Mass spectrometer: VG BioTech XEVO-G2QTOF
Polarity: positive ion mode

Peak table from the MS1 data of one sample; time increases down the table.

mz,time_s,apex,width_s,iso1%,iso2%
158.154,433,4.0e2,1,-,-
113.964,433,3.2e2,2,-,-
169.978,433,4.6e2,1,-,-
199.986,434,3.5e2,1,-,-
159.968,434,3.2e2,1,-,-
128.949,435,3.2e2,1,-,-
154.990,435,4.1e2,2,-,-
171.996,436,3.2e2,3,-,-
182.985,436,6.0e2,5,-,-
137.988,436,4.1e2,1,-,-
158.001,436,3.2e2,2,-,-
184.981,437,3.6e2,1,-,-
171.992,437,3.2e2,2,-,-
141.959,437,5.1e2,4,-,-
139.988,437,2.9e2,4,-,-
169.974,437,2.7e2,0,-,-
158.026,438,3.7e2,2,-,-
111.520,438,4.0e2,1,-,-
140.999,438,5.5e2,1,-,-
184.987,439,4.9e2,2,-,-
128.951,440,4.2e2,2,-,-
199.986,440,2.7e2,2,-,-
158.027,440,6.0e2,4,-,-
110.522,440,3.4e2,1,-,-
140.996,440,3.8e2,1,-,-
159.963,440,2.8e2,1,-,-
199.992,440,3.1e2,2,-,-
112.519,441,2.8e2,0,-,-
111.518,441,3.0e2,1,-,-
137.986,441,2.9e2,1,-,-
158.030,441,3.4e2,1,-,-
141.001,441,4.1e2,0,-,-
169.977,442,3.8e2,3,-,-
171.992,442,3.8e2,2,-,-
158.004,442,3.9e2,1,-,-
154.991,442,4.1e2,1,-,-
199.986,442,3.9e2,1,-,-
139.989,442,3.0e2,3,-,-
271.191,443,2.7e2,1,-,-
184.990,443,3.0e2,1,-,-
137.989,443,2.9e2,1,-,-
171.995,443,2.9e2,1,-,-
158.004,443,2.8e2,2,-,-
200.993,443,2.8e2,1,-,-
111.522,443,4.1e2,1,-,-
249.208,444,2.7e2,1,-,-
141.959,444,4.7e2,5,-,-
214.088,444,2.7e2,1,-,-
159.965,444,2.7e2,1,-,-
184.986,444,5.2e2,1,-,-
154.993,444,3.1e2,1,-,-
156.965,444,2.7e2,1,-,-
258.284,444,4.0e2,1,-,-
169.977,445,4.0e2,1,-,-
158.002,445,3.0e2,1,-,-
111.522,446,5.3e2,2,-,-
111.519,446,2.6e2,2,-,-
128.950,446,4.8e2,1,-,-
110.521,446,4.2e2,2,-,-
156.991,446,3.0e2,1,-,-
171.992,447,3.8e2,2,-,-
158.003,447,4.2e2,1,-,-
169.981,447,2.9e2,1,-,-
156.967,448,3.2e2,4,-,-
139.988,448,3.0e2,3,-,-
141.960,448,4.2e2,1,-,-
186.983,448,2.7e2,1,-,-
139.988,449,3.3e2,3,-,-
182.985,450,4.8e2,4,-,-
154.990,450,5.2e2,5,-,-
111.522,450,4.2e2,2,-,-
113.018,450,2.9e2,1,-,-
169.978,450,3.2e2,4,-,-
199.990,450,4.8e2,2,22,-
184.984,450,4.7e2,1,-,-
110.522,450,4.3e2,1,-,-
171.150,450,2.8e2,1,-,-
199.985,451,3.6e2,1,-,-
137.988,451,2.7e2,2,-,-
186.983,451,2.8e2,1,-,-
112.519,451,3.3e2,2,-,-
184.991,451,2.7e2,1,-,-
169.977,451,4.7e2,2,-,-
171.995,451,3.6e2,1,-,-
182.988,452,5.0e2,1,19,-
158.001,452,3.6e2,1,-,-
171.149,452,2.8e2,3,-,-
159.967,452,2.8e2,1,-,-
186.983,453,2.7e2,2,-,-
113.964,453,3.0e2,5,-,-
130.967,453,6.5e2,2,-,-
141.959,453,5.1e2,3,-,-
158.001,453,3.5e2,1,-,-
109.022,454,2.8e2,1,-,-
139.986,455,2.9e2,5,-,-
184.986,455,5.2e2,4,-,-
223.990,455,2.9e2,1,-,-
128.951,455,5.5e2,1,-,-
113.964,455,3.5e2,2,-,-
169.977,456,3.4e2,4,-,-
214.251,456,2.8e2,1,-,-
113.016,456,3.0e2,3,-,-
214.255,457,2.9e2,2,-,-
156.967,457,3.6e2,0,-,-
158.003,457,5.3e2,2,-,-
137.987,457,3.1e2,2,-,-
214.253,457,3.2e2,1,-,-
288.290,458,3.1e2,1,-,-
130.969,458,5.2e2,1,-,-
184.989,458,5.0e2,2,-,-
113.019,458,2.8e2,2,-,-
182.964,458,2.9e2,1,-,-
111.521,459,5.3e2,2,-,-
184.985,459,5.2e2,2,-,-
154.993,459,3.0e2,2,-,-
158.005,459,3.6e2,2,-,-
159.965,459,3.3e2,3,-,-
115.966,459,2.8e2,1,-,-
228.271,459,3.5e2,2,-,-
113.966,460,3.4e2,0,16,-
169.975,460,2.6e2,2,-,-
171.995,460,3.5e2,1,-,-
112.521,460,3.3e2,1,-,-
154.990,460,4.8e2,2,-,-
110.521,461,4.2e2,1,-,-
184.988,461,6.1e2,3,-,-
199.989,461,4.0e2,2,-,-
184.984,461,4.9e2,1,-,-
113.016,462,2.9e2,1,-,-
111.522,462,4.1e2,1,-,-
110.521,462,3.6e2,1,-,-
141.959,462,5.2e2,3,-,-
186.983,463,2.8e2,1,-,-
158.003,463,3.3e2,1,-,-
182.986,463,5.4e2,6,-,-
171.993,463,3.3e2,2,-,-
169.978,463,3.2e2,2,-,-
177.053,464,3.1e2,2,-,-
110.524,464,2.6e2,1,-,-
158.002,464,3.0e2,1,-,-
171.996,464,3.6e2,1,-,-
137.988,465,3.4e2,2,-,-
139.988,465,3.3e2,1,-,-
137.987,466,3.2e2,1,-,-
110.521,466,3.1e2,1,-,-
171.150,466,2.8e2,1,-,-
171.994,466,4.4e2,1,-,-
149.024,466,5.2e2,2,-,-
111.522,466,5.2e2,1,-,-
184.987,466,5.0e2,1,-,-
199.990,466,3.8e2,4,-,-
177.060,466,2.7e2,1,-,-
199.987,467,2.8e2,0,-,-
177.055,467,4.5e2,1,-,-
113.963,467,4.3e2,1,-,-
159.968,467,2.8e2,1,-,-
169.978,468,3.4e2,4,-,-
199.993,468,3.4e2,1,-,-
154.993,468,4.2e2,1,-,-
156.965,468,3.3e2,1,-,-
186.982,468,2.9e2,1,-,-
199.986,468,2.8e2,1,-,-
158.004,468,3.4e2,2,-,-
113.017,469,3.0e2,1,-,-
139.987,469,3.4e2,1,-,-
171.993,469,3.0e2,3,-,-
137.988,469,3.3e2,1,-,-
199.990,469,3.3e2,1,-,-
154.991,470,5.1e2,1,10,10
112.519,470,4.7e2,0,-,-
184.990,470,3.8e2,1,-,-
184.986,470,5.7e2,7,-,-
182.981,470,2.7e2,1,-,-
111.522,471,4.1e2,2,-,-
182.985,471,5.2e2,6,-,-
186.979,471,3.1e2,1,-,-
139.988,471,2.9e2,2,-,-
199.990,472,3.8e2,4,-,-
158.004,472,3.2e2,3,-,-
169.975,472,2.7e2,1,-,-
169.979,473,3.1e2,1,-,-
182.985,473,5.1e2,2,-,-
141.959,474,5.4e2,6,-,-
171.993,474,3.2e2,1,-,-
112.516,474,2.6e2,1,-,-
111.522,475,5.3e2,1,-,-
186.981,475,3.1e2,4,-,-
171.993,475,3.3e2,2,-,-
112.520,476,2.7e2,2,-,-
154.989,476,4.1e2,1,-,-
158.000,476,3.0e2,2,-,-
199.988,476,3.7e2,1,-,-
159.961,476,2.9e2,1,-,-
113.965,477,3.5e2,1,-,-
199.986,477,3.5e2,1,-,-
159.964,477,4.0e2,3,-,-
112.518,478,3.7e2,0,-,-
137.987,478,2.8e2,1,-,-
139.988,478,5.3e2,1,-,-
156.967,478,3.5e2,2,-,-
110.522,479,3.1e2,1,-,-
158.003,479,3.1e2,2,-,-
128.954,479,2.8e2,1,-,-
169.977,479,4.3e2,1,-,-
154.990,479,4.2e2,4,-,-
199.992,479,2.7e2,1,-,-
199.986,480,2.8e2,1,-,-
186.985,480,3.9e2,1,-,-
113.017,481,3.9e2,0,-,-
111.521,481,5.7e2,2,-,-
171.148,481,2.7e2,1,-,-
199.989,482,4.0e2,2,-,-
110.520,482,3.8e2,0,-,-
128.952,482,4.1e2,2,-,-
112.517,482,3.0e2,1,-,-
186.982,482,2.9e2,1,-,-
184.988,483,3.8e2,1,-,-
169.977,484,3.2e2,1,-,-
158.003,484,2.9e2,3,-,-
113.963,484,2.8e2,1,-,-
113.016,484,3.3e2,1,-,-
171.147,484,3.1e2,1,-,-
327.010,485,3.1e2,1,-,-
111.524,485,4.0e2,1,-,-
171.997,485,2.6e2,1,-,-
154.991,485,4.2e2,1,-,-
113.016,485,2.8e2,2,-,-
139.989,486,3.6e2,2,-,-
158.002,486,2.9e2,1,-,-
199.986,486,2.9e2,2,-,-
169.975,486,2.8e2,1,-,-
109.021,486,2.8e2,1,-,-
154.989,487,3.6e2,1,-,-
137.987,487,3.0e2,1,-,-
186.985,487,2.9e2,1,-,-
199.990,487,3.1e2,1,-,-
184.986,487,6.0e2,3,-,-
111.521,487,5.3e2,2,-,-
141.959,487,5.6e2,2,-,-
109.022,487,2.7e2,1,-,-
128.951,488,3.7e2,3,-,-
186.982,488,3.7e2,0,-,-
113.964,488,3.4e2,5,-,-
158.004,489,3.9e2,2,-,-
171.149,489,3.1e2,1,-,-
171.993,489,3.0e2,2,-,-
111.523,490,3.5e2,2,-,-
139.988,490,4.5e2,6,-,-
199.987,492,3.6e2,3,-,-
169.978,492,3.0e2,5,-,-
171.992,492,2.8e2,2,-,-
113.017,492,3.2e2,1,-,-
154.991,492,4.5e2,3,-,-
141.961,492,3.2e2,3,-,-
199.991,492,3.1e2,3,-,-
112.519,492,2.8e2,6,-,-
184.988,493,5.5e2,1,-,-
139.985,494,3.2e2,2,-,-
154.992,494,2.8e2,1,-,-
139.988,494,3.7e2,2,-,-
154.987,494,3.1e2,2,-,-
113.963,495,3.9e2,1,-,-
169.976,495,2.9e2,2,-,-
141.959,495,5.3e2,1,-,-
113.017,495,5.6e2,0,-,-
182.986,496,6.1e2,3,-,-
199.989,496,2.9e2,3,-,-
154.990,496,4.2e2,4,-,-
111.520,496,5.1e2,1,-,-
110.521,496,3.2e2,1,-,-
223.990,497,2.9e2,1,-,-
186.983,497,3.3e2,3,-,-
171.993,497,3.0e2,1,-,-
184.986,498,6.3e2,4,-,-
159.968,498,2.7e2,1,-,-
169.981,499,2.9e2,1,-,-
113.016,499,3.1e2,1,-,-
137.987,499,3.1e2,1,-,-
110.522,499,3.0e2,1,-,-
113.964,499,2.8e2,3,-,-
112.519,501,3.1e2,1,-,-
158.004,501,3.2e2,4,-,-
186.980,501,2.9e2,1,-,-
139.988,501,3.8e2,1,-,-
110.520,501,3.7e2,1,-,-
171.995,501,3.3e2,1,-,-
137.988,501,3.1e2,2,-,-
171.992,501,2.8e2,2,-,-
199.990,502,3.3e2,1,-,-
154.991,502,4.1e2,3,-,-
171.148,502,3.0e2,2,-,-
199.987,502,3.6e2,1,-,-
113.964,502,3.4e2,1,-,-
128.952,503,3.2e2,2,-,-
182.985,503,5.6e2,11,-,-
111.525,503,3.1e2,0,-,-
159.966,504,3.0e2,2,-,-
139.987,504,4.0e2,2,-,-
199.989,504,2.9e2,4,-,-
186.981,504,2.9e2,1,-,-
137.988,505,2.7e2,1,-,-
171.151,506,2.7e2,1,-,-
130.007,506,2.7e2,1,-,-
128.950,506,3.9e2,1,-,-
154.988,506,3.6e2,1,-,-
113.016,507,3.3e2,4,-,-
158.004,507,3.1e2,3,-,-
112.520,507,3.6e2,2,-,-
130.967,508,6.4e2,1,-,-
171.150,508,3.2e2,1,-,-
111.522,508,5.7e2,2,-,-
129.127,508,3.3e2,5,-,-
186.985,509,3.0e2,1,-,-
110.521,509,3.2e2,1,-,-
154.990,509,4.9e2,3,-,-
159.965,509,3.2e2,1,-,-
111.519,509,5.8e2,1,-,-
139.988,509,4.6e2,1,-,-
113.016,509,3.1e2,1,-,-
171.993,509,2.7e2,1,-,-
169.976,510,3.2e2,3,-,-
113.018,510,3.4e2,1,-,-
137.987,510,3.3e2,1,-,-
199.990,511,3.8e2,3,-,-
140.995,511,3.1e2,1,-,-
112.518,512,3.4e2,1,-,-
186.981,512,3.6e2,4,12,-
171.992,512,2.9e2,1,-,-
154.992,512,3.2e2,0,-,-
141.958,512,6.5e2,3,-,-
113.018,512,2.6e2,1,-,-
154.985,513,2.8e2,1,-,-
130.966,513,6.3e2,2,-,-
130.969,514,3.1e2,1,-,-
112.517,514,3.7e2,4,-,-
158.002,515,4.4e2,2,-,-
171.992,515,2.9e2,2,-,-
139.984,515,3.2e2,1,-,-
111.522,516,6.4e2,3,-,-
184.988,516,5.9e2,1,-,-
139.988,516,3.6e2,2,-,-
158.004,516,3.0e2,1,-,-
112.521,516,3.0e2,1,-,-
113.017,516,5.2e2,0,-,-
128.951,516,3.0e2,2,-,-
109.022,516,2.7e2,2,-,-
182.986,516,6.4e2,3,-,-
158.000,517,2.8e2,1,-,-
186.985,517,4.2e2,1,-,-
110.521,517,4.0e2,1,-,-
241.884,518,3.5e2,1,-,-
130.969,518,3.4e2,3,-,-
137.988,519,3.0e2,1,-,-
186.982,519,3.0e2,1,-,-
128.952,520,3.1e2,2,-,-
112.521,520,3.0e2,1,-,-
182.986,520,6.0e2,2,-,-
154.993,520,2.9e2,1,15,-
199.988,521,3.0e2,1,-,-
113.016,521,2.9e2,3,-,-
154.990,522,4.4e2,6,-,-
199.989,522,3.4e2,1,-,-
110.521,522,3.2e2,1,-,-
111.117,522,3.7e2,1,-,-
139.988,522,4.6e2,2,-,-
112.518,522,3.6e2,1,-,-
141.983,522,2.8e2,1,-,-
154.987,522,4.2e2,1,-,-
113.017,522,3.7e2,1,-,-
113.963,523,3.6e2,1,-,-
186.980,523,3.4e2,3,-,-
114.018,523,2.8e2,1,-,-
137.989,523,3.2e2,1,-,-
113.019,523,3.6e2,1,-,-
153.983,523,3.1e2,2,-,-
137.986,524,3.2e2,2,12,-
128.950,524,2.8e2,1,-,-
139.990,524,4.2e2,1,-,-
158.002,524,3.0e2,2,-,-
159.967,524,2.8e2,1,-,-
139.986,525,4.3e2,1,-,-
113.017,525,3.7e2,1,-,-
130.964,526,3.4e2,1,-,-
158.001,526,3.6e2,1,-,-
113.017,526,4.7e2,1,-,-
186.981,527,3.6e2,3,-,-
182.983,527,4.4e2,1,-,-
199.988,527,3.3e2,2,-,-
158.003,528,3.0e2,1,-,-
154.990,528,4.4e2,2,-,-
140.996,529,2.7e2,1,-,-
241.883,529,2.7e2,1,-,-
182.987,529,4.9e2,1,-,-
113.016,529,3.3e2,1,-,-
139.991,529,3.6e2,1,-,-
128.950,529,2.7e2,7,-,-
112.519,530,4.2e2,4,-,-
184.982,530,5.4e2,1,-,-
130.966,530,4.6e2,2,-,-
110.522,530,3.7e2,1,-,-
